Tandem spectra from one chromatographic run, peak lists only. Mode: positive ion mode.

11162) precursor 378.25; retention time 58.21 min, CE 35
131.920 (8.1), 137.056 (8.4), 165.118 (9.0), 167.050 (8.3),
193.178 (8.9), 196.989 (6.9), 198.204 (14.9), 203.202 (10.0),
210.022 (6.3), 258.151 (8.3), 263.158 (7.4), 289.275 (8.4),
293.221 (13.0), 319.750 (9.4), 332.163 (10.1), 334.092 (7.6),
341.145 (7.1), 342.167 (14.8), 343.035 (12.9), 360.176 (85.2),
361.124 (100.0), 368.948 (14.3)

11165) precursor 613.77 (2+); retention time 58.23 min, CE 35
420.475 (58.1), 438.227 (29.0), 450.367 (100.0), 468.366 (78.7),
595.527 (10.1)

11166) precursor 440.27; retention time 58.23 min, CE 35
213.116 (4.1), 237.262 (7.8), 287.128 (10.4), 317.011 (6.5),
350.152 (8.2), 356.316 (5.0), 358.210 (4.9), 359.354 (6.7),
360.071 (4.8), 369.288 (4.9), 376.231 (4.7), 381.202 (5.6),
394.365 (5.6), 396.248 (9.4), 399.118 (4.6), 404.063 (8.2),
405.134 (7.6), 410.395 (4.0), 421.333 (7.5), 422.234 (75.9),
423.238 (100.0)

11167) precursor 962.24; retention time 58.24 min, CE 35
355.936 (10.1), 528.229 (19.1), 646.370 (22.2), 746.719 (37.9),
799.888 (18.4), 800.527 (56.2), 840.501 (13.8), 851.597 (100.0),
917.634 (34.5), 921.662 (12.3), 934.629 (14.4), 939.484 (13.9)

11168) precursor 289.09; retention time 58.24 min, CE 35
127.024 (14.2), 162.920 (10.7), 168.960 (5.2), 171.110 (6.5),
198.971 (5.4), 199.937 (13.6), 222.985 (6.2), 229.170 (7.1),
235.036 (6.8), 243.131 (6.5), 245.087 (4.3), 247.310 (5.2),
253.050 (18.1), 260.994 (7.5), 271.130 (100.0), 278.763 (4.2),
280.182 (24.5)

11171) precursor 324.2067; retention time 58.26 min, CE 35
268.167 (100.0)

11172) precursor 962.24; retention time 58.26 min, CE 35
520.483 (28.0), 642.825 (26.3), 786.458 (21.1), 807.178 (30.5),
834.009 (48.7), 908.143 (61.8), 915.512 (28.1), 936.785 (14.1),
943.563 (61.1), 944.194 (100.0), 952.896 (31.1)

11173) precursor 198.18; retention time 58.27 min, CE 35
67.037 (14.1), 68.988 (13.1), 79.080 (9.9), 81.076 (13.7),
83.021 (17.1), 83.931 (8.4), 92.985 (10.3), 94.919 (26.3),
96.969 (27.2), 99.984 (24.4), 107.032 (41.2), 110.963 (14.7),
114.036 (9.2), 120.978 (17.4), 124.940 (7.9), 149.981 (9.2),
153.832 (9.9), 157.090 (11.0), 163.046 (29.2), 167.939 (26.6),
180.006 (100.0), 181.021 (9.9)

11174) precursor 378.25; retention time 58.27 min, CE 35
121.101 (37.9), 137.152 (41.0), 149.015 (40.6), 161.027 (29.1),
185.163 (33.3), 216.068 (51.7), 218.202 (43.7), 222.081 (40.4),
238.271 (47.2), 257.191 (33.7), 257.950 (33.3), 275.920 (27.4),
287.900 (30.8), 305.091 (32.6), 317.139 (29.8), 322.208 (39.6),
324.975 (32.8), 337.060 (37.3), 343.158 (100.0), 350.180 (26.3),
356.843 (40.9), 369.320 (73.0)

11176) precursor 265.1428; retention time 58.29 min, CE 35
187.142 (5.5), 201.006 (6.4), 203.135 (10.4), 205.137 (23.5),
209.026 (15.8), 219.176 (24.4), 221.087 (4.2), 229.128 (14.3),
231.804 (6.7), 247.007 (100.0)

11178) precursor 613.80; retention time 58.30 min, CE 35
420.379 (39.8), 438.352 (26.7), 450.369 (100.0), 468.253 (41.1),
581.960 (4.3), 595.384 (5.1)

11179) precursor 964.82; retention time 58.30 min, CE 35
550.466 (16.2), 596.314 (30.9), 649.368 (12.5), 666.258 (100.0),
708.828 (41.5), 874.630 (29.6), 917.748 (12.6), 934.609 (49.6)

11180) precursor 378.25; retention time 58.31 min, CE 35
122.925 (25.9), 141.011 (25.9), 159.954 (15.6), 169.090 (12.7),
188.936 (12.2), 193.051 (20.6), 218.060 (40.6), 240.132 (12.4),
251.313 (15.2), 270.072 (11.6), 288.724 (43.0), 291.274 (55.7),
297.281 (17.5), 329.060 (18.4), 336.402 (11.0), 341.947 (13.0),
342.999 (41.3), 344.338 (11.0), 347.947 (37.8), 350.363 (26.1),
360.211 (100.0), 361.155 (73.0)

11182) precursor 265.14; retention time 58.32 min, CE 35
162.996 (4.8), 187.060 (4.4), 201.165 (7.9), 203.019 (6.5),
205.112 (20.1), 209.095 (19.5), 219.139 (25.7), 229.134 (11.2),
231.759 (5.7), 247.018 (100.0)

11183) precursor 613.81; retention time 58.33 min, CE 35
420.299 (51.8), 438.266 (32.3), 450.386 (100.0), 468.302 (40.7),
595.373 (7.4)

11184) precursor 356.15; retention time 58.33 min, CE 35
202.131 (6.9), 310.227 (5.8), 338.244 (100.0)

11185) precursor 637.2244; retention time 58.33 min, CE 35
374.348 (34.7), 395.257 (42.4), 440.240 (39.1), 441.215 (100.0),
444.381 (27.2), 456.491 (90.5), 459.546 (45.8), 470.289 (30.6),
475.419 (36.9), 535.474 (29.9), 537.818 (28.7), 551.383 (30.6),
555.470 (50.7), 583.093 (32.2), 589.286 (54.2), 599.827 (33.6),
604.168 (40.8), 607.360 (70.9), 611.654 (48.6), 621.481 (32.2),
622.701 (63.7), 623.428 (29.5)

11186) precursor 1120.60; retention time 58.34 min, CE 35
650.526 (21.0), 668.207 (8.9), 774.250 (67.2), 777.102 (56.1),
990.048 (100.0)

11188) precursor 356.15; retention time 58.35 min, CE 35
249.229 (6.0), 310.241 (7.1), 338.178 (100.0)

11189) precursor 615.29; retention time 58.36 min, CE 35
420.411 (49.9), 421.322 (21.5), 438.353 (28.1), 439.404 (16.7),
450.350 (100.0), 451.372 (45.5), 468.252 (53.4), 469.387 (36.1),
576.455 (4.0), 579.679 (6.8), 596.305 (6.3), 601.115 (4.5)

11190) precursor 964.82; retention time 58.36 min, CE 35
593.338 (55.3), 683.996 (17.2), 703.282 (100.0), 785.480 (38.0),
851.333 (11.4), 929.142 (26.7), 934.108 (60.4), 947.438 (55.9)

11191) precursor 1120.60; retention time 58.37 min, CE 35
878.336 (100.0), 934.804 (67.1)

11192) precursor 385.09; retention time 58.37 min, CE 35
229.148 (4.1), 259.129 (8.1), 265.175 (8.0), 277.023 (38.9),
294.976 (57.8), 297.266 (5.5), 307.025 (6.8), 325.058 (47.0),
349.029 (35.9), 366.374 (35.4), 367.099 (100.0)

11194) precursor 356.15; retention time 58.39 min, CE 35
202.098 (4.3), 310.062 (6.2), 338.102 (100.0)

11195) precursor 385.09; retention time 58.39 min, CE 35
229.191 (11.3), 277.058 (22.3), 295.034 (52.6), 324.902 (32.3),
339.154 (4.4), 349.146 (24.7), 367.050 (100.0), 367.983 (4.4)

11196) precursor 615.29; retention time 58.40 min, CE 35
420.325 (72.3), 421.378 (33.9), 438.451 (28.3), 439.300 (13.3),
450.374 (100.0), 451.368 (48.3), 468.287 (46.9), 469.178 (21.4),
588.435 (4.5), 597.299 (11.8)

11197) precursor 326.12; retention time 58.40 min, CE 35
105.005 (4.7), 152.850 (6.9), 218.152 (4.3), 230.038 (6.9),
242.267 (7.2), 251.027 (5.4), 269.301 (100.0), 270.288 (24.8),
271.788 (6.9), 272.960 (7.9), 284.212 (4.2), 285.194 (6.8),
289.826 (35.9), 308.021 (46.8), 308.936 (8.1)

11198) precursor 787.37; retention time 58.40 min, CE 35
623.396 (40.2), 641.464 (100.0), 746.842 (6.1), 768.927 (5.9),
771.451 (4.7), 772.113 (6.9)

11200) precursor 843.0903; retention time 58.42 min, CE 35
625.298 (100.0), 812.553 (43.6)

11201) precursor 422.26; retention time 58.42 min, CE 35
146.980 (15.3), 237.028 (9.4), 257.155 (10.4), 261.021 (27.4),
302.969 (14.6), 305.223 (9.0), 332.139 (37.9), 337.299 (33.4),
350.421 (8.5), 360.376 (18.0), 368.377 (9.7), 369.218 (25.5),
371.219 (9.5), 373.065 (15.6), 376.375 (36.3), 386.179 (30.3),
387.040 (49.7), 394.280 (18.3), 404.205 (100.0), 405.115 (26.1),
407.047 (8.7), 408.330 (12.3)

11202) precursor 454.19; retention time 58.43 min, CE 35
332.154 (6.2), 374.279 (4.7), 380.071 (4.6), 392.364 (7.1),
408.125 (4.1), 410.185 (4.2), 418.094 (24.8), 423.078 (11.1),
436.295 (100.0)

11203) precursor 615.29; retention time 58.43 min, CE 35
385.233 (4.3), 420.339 (64.8), 421.308 (31.5), 438.423 (21.0),
439.483 (7.4), 450.385 (100.0), 451.523 (27.0), 468.379 (47.8),
469.386 (28.7), 472.170 (5.0)

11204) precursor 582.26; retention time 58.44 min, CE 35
265.285 (5.4), 318.206 (12.7), 348.151 (7.1), 366.289 (13.8),
418.356 (40.2), 436.358 (100.0), 437.305 (18.2), 486.517 (4.5),
563.396 (5.2), 564.307 (9.2), 565.240 (7.9)

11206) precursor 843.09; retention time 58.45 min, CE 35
437.286 (24.8), 636.164 (13.4), 717.170 (48.6), 747.881 (32.9),
807.403 (100.0), 808.710 (67.2), 824.325 (58.8)

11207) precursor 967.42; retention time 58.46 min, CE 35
519.983 (27.3), 620.534 (46.6), 650.205 (24.4), 699.411 (100.0),
866.330 (23.3), 909.383 (95.7)

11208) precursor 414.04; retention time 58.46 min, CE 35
212.267 (7.0), 255.002 (18.5), 281.709 (10.9), 285.065 (13.0),
290.271 (11.5), 294.122 (10.9), 319.172 (21.7), 324.140 (100.0),
325.279 (14.1), 326.330 (7.4), 327.218 (6.8), 331.270 (8.9),
339.405 (10.0), 340.682 (22.0), 353.354 (14.9), 367.384 (7.1),
377.849 (9.4), 394.445 (13.1), 395.275 (80.9), 396.105 (32.5),
404.351 (9.0), 405.245 (9.5)

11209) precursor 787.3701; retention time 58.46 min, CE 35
478.497 (5.4), 612.006 (4.2), 623.491 (34.4), 641.455 (100.0)

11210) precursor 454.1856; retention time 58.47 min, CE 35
332.168 (4.8), 392.158 (9.2), 418.199 (29.3), 423.422 (5.8),
436.238 (100.0)

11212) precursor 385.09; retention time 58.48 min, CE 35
226.191 (5.9), 258.989 (5.1), 264.944 (5.3), 276.962 (30.5),
294.919 (49.6), 307.029 (8.1), 318.828 (6.5), 324.983 (22.9),
331.043 (5.0), 336.999 (5.6), 338.201 (4.3), 339.224 (5.2),
348.946 (32.6), 367.209 (100.0)

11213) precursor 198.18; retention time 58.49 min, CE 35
67.079 (14.8), 68.975 (35.9), 78.981 (14.6), 81.001 (31.0),
82.875 (63.8), 86.007 (24.0), 92.942 (37.0), 95.033 (37.8),
97.029 (80.6), 99.971 (30.2), 106.991 (34.3), 111.054 (38.6),
114.084 (40.8), 121.061 (44.2), 125.059 (13.6), 128.096 (26.5),
142.008 (17.1), 149.912 (31.8), 163.062 (60.4), 168.090 (23.6),
179.927 (100.0), 180.944 (34.0)

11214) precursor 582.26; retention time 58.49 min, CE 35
204.239 (4.1), 217.243 (5.1), 218.174 (5.1), 281.143 (5.3),
282.996 (7.0), 318.194 (10.9), 348.122 (6.4), 366.093 (6.1),
413.932 (12.1), 418.277 (29.7), 419.118 (10.0), 436.391 (100.0),
437.223 (26.0), 466.266 (4.9), 538.557 (4.5), 539.589 (8.3),
545.809 (15.0), 563.313 (9.3), 564.246 (9.4), 565.230 (9.2)

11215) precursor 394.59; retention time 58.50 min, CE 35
123.045 (6.6), 146.976 (13.3), 242.081 (5.0), 270.961 (8.0),
274.221 (7.8), 279.116 (7.2), 289.174 (10.2), 319.181 (7.1),
333.110 (5.9), 336.110 (7.6), 336.941 (5.6), 346.213 (5.1),
349.215 (19.7), 350.076 (4.7), 351.944 (4.2), 358.686 (13.1),
359.338 (5.4), 376.192 (59.8), 377.288 (100.0), 385.105 (9.2)

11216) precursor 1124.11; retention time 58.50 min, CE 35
409.474 (46.4), 765.597 (44.0), 892.305 (22.7), 945.298 (13.1),
984.997 (100.0), 1027.774 (86.0), 1105.735 (22.7), 1106.524 (43.1),
1112.854 (19.3)

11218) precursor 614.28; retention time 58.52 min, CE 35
420.331 (100.0), 435.170 (6.9), 438.323 (47.4), 443.283 (6.7),
450.317 (75.0), 468.389 (44.1), 572.886 (7.2), 589.775 (4.1),
596.492 (13.0)

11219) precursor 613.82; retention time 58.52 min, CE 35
251.048 (5.7), 365.151 (4.6), 387.179 (5.3), 420.290 (91.7),
438.380 (34.1), 443.187 (5.0), 450.390 (100.0), 451.367 (5.1),
468.378 (49.4), 523.790 (5.4), 556.517 (6.7), 582.021 (12.1),
595.312 (19.2), 596.208 (5.8)

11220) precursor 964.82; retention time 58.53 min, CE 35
465.085 (49.0), 724.068 (15.0), 752.380 (56.0), 782.916 (46.5),
903.351 (16.3), 904.923 (22.9), 927.935 (14.3), 946.314 (100.0)

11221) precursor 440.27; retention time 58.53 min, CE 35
138.970 (8.7), 161.138 (11.2), 178.004 (34.4), 182.104 (5.4),
195.090 (6.6), 203.170 (9.9), 219.140 (8.2), 245.197 (5.3),
263.172 (51.1), 264.978 (5.5), 276.323 (7.6), 299.314 (12.4),
305.976 (4.6), 333.230 (7.7), 349.826 (30.2), 351.338 (7.3),
364.071 (7.1), 380.227 (13.5), 400.841 (9.7), 404.821 (7.8),
422.250 (100.0), 423.267 (22.1)

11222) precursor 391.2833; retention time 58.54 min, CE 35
148.958 (7.7), 185.203 (6.7), 200.028 (7.9), 278.876 (5.8),
280.040 (8.5), 282.811 (7.5), 302.177 (5.1), 302.818 (9.5),
328.385 (6.7), 332.321 (13.9), 336.297 (6.6), 346.312 (22.1),
348.068 (6.5), 349.210 (6.1), 350.676 (25.3), 357.261 (7.3),
360.664 (9.1), 374.253 (100.0), 375.252 (16.6)

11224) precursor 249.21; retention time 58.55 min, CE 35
100.959 (6.9), 114.839 (29.2), 116.957 (9.0), 132.889 (9.9),
173.014 (100.0), 175.047 (8.5), 187.185 (5.5), 192.896 (16.3),
205.811 (4.2), 207.046 (5.7), 221.205 (5.9), 231.127 (47.8)

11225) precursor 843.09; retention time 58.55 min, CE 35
316.209 (10.9), 397.435 (18.8), 402.315 (19.3), 492.572 (27.7),
560.570 (13.9), 569.372 (19.3), 671.583 (22.3), 680.219 (100.0),
751.471 (42.5), 756.122 (29.1), 758.565 (36.1), 824.582 (32.1),
825.304 (55.7), 827.442 (90.7), 832.878 (16.5), 834.172 (32.0)

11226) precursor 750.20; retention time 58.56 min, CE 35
319.125 (28.1), 358.254 (21.2), 383.151 (17.5), 432.286 (45.1),
448.194 (25.1), 468.133 (31.1), 472.046 (46.2), 491.383 (50.4),
494.563 (35.8), 530.835 (16.1), 556.100 (52.8), 604.745 (32.6),
621.105 (65.5), 641.553 (49.8), 654.428 (14.5), 662.732 (38.1),
665.975 (63.9), 678.217 (43.5), 687.381 (21.1), 706.412 (40.5),
732.486 (100.0), 737.141 (19.9)

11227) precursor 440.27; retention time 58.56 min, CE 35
142.974 (10.4), 175.067 (8.9), 177.868 (19.4), 187.040 (10.7),
205.014 (10.7), 239.003 (7.3), 249.150 (11.4), 255.068 (13.9),
263.280 (40.7), 276.006 (13.2), 277.903 (12.5), 315.371 (9.9),
330.355 (15.2), 342.378 (8.6), 366.000 (17.4), 367.284 (17.5),
404.281 (28.8), 405.089 (10.8), 419.233 (23.3), 422.153 (100.0),
423.268 (44.8), 433.012 (12.4)

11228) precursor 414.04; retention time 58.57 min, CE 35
203.044 (5.5), 238.951 (10.3), 251.218 (11.2), 251.942 (5.7),
267.175 (4.8), 282.213 (5.9), 285.235 (6.9), 299.232 (15.0),
301.124 (13.4), 307.307 (7.4), 319.338 (10.5), 323.930 (89.3),
325.097 (11.6), 327.735 (5.3), 332.012 (5.4), 335.904 (7.0),
339.360 (17.1), 341.671 (8.8), 355.350 (6.6), 378.370 (6.7),
395.267 (100.0), 396.306 (60.8)

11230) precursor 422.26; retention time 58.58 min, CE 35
125.919 (6.1), 213.187 (8.8), 228.825 (6.5), 261.265 (8.8),
293.365 (4.8), 302.116 (6.2), 316.943 (4.4), 318.254 (4.8),
329.127 (4.8), 332.223 (7.2), 334.186 (4.0), 341.159 (12.2),
361.681 (6.0), 369.171 (10.9), 373.281 (8.2), 376.258 (6.0),
391.234 (14.6), 394.410 (5.6), 404.227 (100.0), 405.228 (27.3)

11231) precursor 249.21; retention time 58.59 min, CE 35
116.851 (13.4), 124.937 (5.2), 173.031 (100.0), 174.841 (17.0),
183.191 (4.1), 206.807 (6.2), 210.768 (4.1), 231.038 (29.0)

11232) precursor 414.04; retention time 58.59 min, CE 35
227.042 (5.5), 239.176 (8.8), 251.199 (7.1), 268.871 (5.7),
283.222 (4.3), 287.133 (7.0), 299.182 (8.3), 301.328 (13.7),
323.201 (17.0), 324.165 (50.0), 331.706 (6.2), 339.215 (4.8),
340.203 (16.9), 341.145 (4.5), 341.976 (5.2), 349.154 (4.8),
353.195 (10.3), 368.411 (4.5), 383.061 (4.6), 395.269 (100.0),
396.255 (33.3), 397.434 (7.1)

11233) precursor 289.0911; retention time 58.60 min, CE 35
126.894 (45.4), 144.966 (5.2), 171.060 (4.9), 181.168 (5.6),
185.240 (5.2), 199.085 (4.1), 200.060 (5.3), 229.202 (8.3),
234.949 (4.6), 243.139 (20.0), 253.023 (28.8), 261.206 (11.4),
271.033 (100.0), 272.010 (11.5), 280.151 (23.1)

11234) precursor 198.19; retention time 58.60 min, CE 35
66.985 (11.2), 71.895 (18.3), 83.064 (35.2), 93.060 (30.9),
96.930 (48.5), 99.862 (37.1), 107.102 (17.6), 121.087 (23.0),
122.969 (16.3), 123.920 (10.1), 128.090 (19.7), 132.976 (10.6),
141.166 (8.5), 142.173 (5.4), 150.195 (12.7), 152.861 (27.7),
154.152 (5.7), 156.101 (13.0), 156.889 (11.3), 180.016 (100.0),
181.228 (11.8), 182.901 (10.0)

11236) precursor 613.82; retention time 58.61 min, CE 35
386.242 (6.2), 387.368 (5.7), 415.781 (7.0), 417.490 (5.5),
420.392 (83.6), 426.239 (5.8), 438.186 (25.5), 448.658 (4.3),
450.414 (100.0), 461.091 (11.2), 467.776 (38.0), 468.477 (72.9),
491.069 (6.1), 494.115 (4.8), 511.438 (5.8), 570.141 (4.5),
577.316 (5.1), 578.390 (5.2), 595.480 (10.4), 596.286 (7.2),
597.422 (6.5), 600.291 (4.8)

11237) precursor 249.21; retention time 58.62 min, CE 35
131.021 (4.1), 173.008 (100.0), 189.008 (7.6), 203.145 (7.2),
231.079 (34.4)

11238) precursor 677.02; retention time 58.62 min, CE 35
349.290 (12.0), 350.395 (15.3), 417.125 (30.8), 437.951 (9.8),
481.427 (22.8), 482.362 (14.1), 483.319 (13.7), 497.281 (48.3),
514.137 (38.2), 522.531 (13.5), 535.037 (13.4), 552.430 (15.7),
556.576 (10.3), 627.203 (32.5), 638.409 (9.7), 640.606 (42.9),
641.429 (19.7), 644.581 (52.8), 648.881 (16.2), 658.791 (100.0),
661.372 (26.2), 666.934 (71.8)

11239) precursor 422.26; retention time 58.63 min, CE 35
180.963 (6.6), 183.780 (9.0), 243.173 (6.2), 250.278 (5.9),
257.227 (11.9), 279.279 (12.7), 301.228 (9.4), 310.700 (6.9),
328.810 (11.5), 332.207 (6.5), 350.378 (15.4), 351.354 (13.9),
355.165 (14.1), 373.372 (6.0), 376.223 (38.1), 378.283 (5.5),
380.993 (21.5), 394.258 (10.4), 403.223 (15.0), 404.318 (100.0),
405.452 (21.3), 413.974 (6.9)

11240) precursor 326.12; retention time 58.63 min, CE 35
215.127 (9.9), 255.134 (5.0), 268.332 (36.2), 269.262 (100.0),
270.212 (35.8), 285.023 (4.6), 289.785 (20.5), 294.919 (5.3),
308.151 (25.7), 309.127 (10.2)

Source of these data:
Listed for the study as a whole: food metagenome, blank sample
Acquired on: LTQ-FT (Thermo Fisher Scientific)
Sample: food: Honey; organism: food metagenome
Project: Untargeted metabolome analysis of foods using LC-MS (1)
